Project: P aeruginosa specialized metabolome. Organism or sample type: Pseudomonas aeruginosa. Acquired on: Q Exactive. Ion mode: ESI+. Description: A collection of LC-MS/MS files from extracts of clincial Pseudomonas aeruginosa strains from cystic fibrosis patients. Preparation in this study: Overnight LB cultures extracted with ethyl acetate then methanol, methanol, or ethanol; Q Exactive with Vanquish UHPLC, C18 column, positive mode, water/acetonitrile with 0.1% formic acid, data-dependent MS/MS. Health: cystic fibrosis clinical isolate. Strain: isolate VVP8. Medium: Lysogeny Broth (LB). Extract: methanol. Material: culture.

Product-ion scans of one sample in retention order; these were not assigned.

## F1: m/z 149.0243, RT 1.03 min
Peak m/z | Height
149.0233 | 3
122.0712 | 4
108.0682 | 13
108.0567 | 3
68.0495 | 2
67.0291 | 100

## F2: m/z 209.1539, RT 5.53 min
Peak m/z | Height
209.1532 | 100
181.0987 | 9
153.0909 | 10
135.9701 | 14
117.9595 | 19
103.0748 | 7
84.0443 | 8
70.0653 | 10
59.0494 | 9
57.0701 | 17

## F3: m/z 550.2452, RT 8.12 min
Peak m/z | Height
550.2500 | 100
489.1893 | 28
271.9855 | 26
215.9573 | 55
211.0824 | 30
171.1207 | 25
105.0733 | 38
104.0710 | 28
96.9954 | 59
56.0498 | 26

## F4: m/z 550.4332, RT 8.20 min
Peak m/z | Height
550.4328 | 100
422.9905 | 7
328.2058 | 7
211.0822 | 8
133.1048 | 11
119.0167 | 7
105.0733 | 7
104.0708 | 9
96.9954 | 16
56.0498 | 10
